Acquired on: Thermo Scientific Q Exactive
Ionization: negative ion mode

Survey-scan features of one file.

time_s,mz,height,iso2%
1013,132.086,2.6e5,-
1014,141.070,2.7e5,-
1014,115.003,2.1e5,-
1014,154.947,1.7e5,-
1016,96.939,3.5e5,-
1016,87.009,3.2e5,-
1016,140.964,2.6e5,-
1016,78.937,1.2e5,-
1016,190.936,3.6e5,-
1016,131.035,1.1e5,-
1016,143.021,1.4e5,-
1017,191.101,3.0e5,-
1017,115.003,2.1e5,-
1017,98.024,2.5e5,-
1018,191.106,2.7e5,-
1018,85.999,3.2e5,-
1018,98.024,2.2e5,-
1019,141.070,2.6e5,-
1019,129.019,2.4e5,-
1019,154.947,1.9e5,-
1020,116.071,6.5e5,-
1020,105.038,2.6e5,-
1020,92.975,1.9e5,-
1021,97.000,3.1e5,-
1022,191.102,2.8e5,-
1022,96.999,2.5e5,-
1023,76.970,2.7e5,-
1023,294.993,1.9e5,-
1023,156.005,1.4e5,-
1023,190.936,3.7e5,-
1023,143.107,2.5e5,-
1024,105.038,2.6e5,-
1024,154.947,2.1e5,-
1025,140.962,2.1e5,-
1025,141.069,1.7e5,-
1026,96.938,1.8e5,-
1027,85.999,2.9e5,-
1027,154.947,2.0e5,-
1028,76.970,2.7e5,-
1028,141.069,1.5e5,-
1030,115.003,2.2e5,-
1030,105.038,2.5e5,-
1030,141.071,2.3e5,-
1030,101.061,2.1e5,-
1031,134.047,2.8e5,-
1031,190.934,2.3e5,-
1031,140.962,2.1e5,-
1031,191.101,1.7e5,-
1031,145.041,1.7e5,-
1031,141.069,1.6e5,-
1032,105.038,2.5e5,-
1032,145.043,1.5e5,-
1032,154.947,2.5e5,-
1033,96.938,2.6e5,-
1033,190.934,2.2e5,-
1033,140.962,2.2e5,-
1033,145.152,1.4e5,-
1034,87.009,2.1e5,-
1034,97.000,2.6e5,-
1034,141.071,2.2e5,-
1034,145.154,2.0e5,-
1035,85.999,2.9e5,-
1036,97.001,2.3e5,-
1036,76.970,2.6e5,-
1036,191.102,1.7e5,-
1036,141.069,1.7e5,-
1037,265.057,2.8e5,-
1037,241.086,2.1e5,-
1037,243.075,2.0e5,-
1037,227.101,5.1e5,-
1038,96.939,2.6e5,-
1038,140.963,2.1e5,-
1038,85.999,2.7e5,-
1038,154.947,2.4e5,-
1039,96.939,2.6e5,-
1039,140.963,2.1e5,-
1039,190.934,2.1e5,-
1039,136.991,1.5e5,-
1041,146.966,3.6e5,-
1041,97.000,2.5e5,-
1041,196.994,2.4e5,-
1041,145.154,2.0e5,-
1041,141.071,2.0e5,-
1041,146.095,1.4e5,-
1041,138.019,4.6e5,-
1041,191.105,2.2e5,-
1041,87.009,2.5e5,-
1041,105.038,2.4e5,-
1041,320.047,1.6e5,-
1041,140.962,1.4e5,-
1042,154.947,2.5e5,-
1042,85.999,2.8e5,-
1042,97.000,2.3e5,-
1042,141.071,1.8e5,-
1043,190.935,2.2e5,-
1043,145.042,1.9e5,-
1043,115.003,2.3e5,-
1044,85.999,2.7e5,-
1045,96.999,2.3e5,-
1045,191.102,2.0e5,-
1045,141.069,1.8e5,-
1045,145.153,1.7e5,-
1045,87.009,2.3e5,-
1046,278.000,5.2e5,-
1046,247.990,1.2e5,-
1046,96.939,2.4e5,-
1047,97.001,2.0e5,-
1047,191.106,2.0e5,-
1047,141.071,1.6e5,-
1047,145.155,1.4e5,-
1048,154.947,2.4e5,-
1048,96.939,2.4e5,-
1048,140.964,1.9e5,-
1048,145.042,1.6e5,-
1049,156.001,2.9e5,-
1049,156.998,2.1e5,-
1050,235.953,7.3e5,-
1050,172.957,5.3e5,-
1050,313.931,1.9e5,-
1050,236.952,3.7e5,-
1050,76.970,2.7e5,-
1050,191.102,2.5e5,-
1050,96.999,2.3e5,-
1050,141.069,1.8e5,-
1050,145.153,1.4e5,-
1051,87.009,2.8e5,-
1051,96.939,2.4e5,-
1051,140.963,1.9e5,-
1051,136.891,4.7e5,-
1051,208.934,2.1e5,-
1051,85.029,1.7e5,-
1051,135.894,1.7e5,-
1051,173.004,1.2e5,-
1052,143.107,2.5e5,-
1053,96.939,2.4e5,-
1053,140.963,1.9e5,-
1053,145.042,1.4e5,-
1053,154.947,2.5e5,-
1054,232.979,1.1e5,-
1054,191.104,2.9e5,-
1054,105.038,2.4e5,-
1054,141.071,1.7e5,-
1054,95.980,1.6e5,-
1054,145.154,1.3e5,-
1054,190.933,2.4e5,-
1054,96.938,1.8e5,-
1055,154.947,2.4e5,-
1055,96.999,1.6e5,-
1055,140.963,1.8e5,-
1055,145.042,1.2e5,-
1057,141.071,1.7e5,-
1058,154.947,2.4e5,-
1058,141.069,1.5e5,-
1058,140.963,1.8e5,-
1058,96.939,2.4e5,-
1059,115.076,1.8e5,-
1060,191.105,3.7e5,-
1060,97.000,2.5e5,-
1060,141.071,1.8e5,-
1060,85.999,3.0e5,-
1060,85.029,1.8e5,-
1061,87.009,3.2e5,-
1061,190.936,3.8e5,-
1061,96.939,2.4e5,-
1061,140.964,1.7e5,-
1062,85.029,2.0e5,-
1063,154.947,2.2e5,-
1063,96.999,2.1e5,-
1063,141.069,1.5e5,-
1063,140.963,1.7e5,-
1064,85.999,2.5e5,-
1064,76.970,2.6e5,-
1064,101.061,1.7e5,-
1065,154.947,2.2e5,-
1066,191.102,4.1e5,-
1067,154.947,2.2e5,-
1067,143.107,2.5e5,-
1067,97.000,2.4e5,-
1068,191.105,4.0e5,-
1068,141.069,1.7e5,-
1068,76.970,2.5e5,-
1068,85.029,2.1e5,-
1070,190.933,3.3e5,-
1070,141.069,1.4e5,-
1071,76.970,2.5e5,-
1071,92.975,1.8e5,-
1071,193.023,5.7e5,-
1072,191.105,4.4e5,-
1072,97.000,2.6e5,-
1072,76.970,2.6e5,-
1072,129.055,2.1e5,-
1073,87.009,3.5e5,-
1073,154.947,2.1e5,-
1073,96.939,2.5e5,-
1073,140.964,1.5e5,-
1075,294.993,3.5e5,-
1075,173.009,3.5e5,-
1075,252.924,2.4e5,-
1075,85.029,2.0e5,-
1075,337.040,1.8e5,-
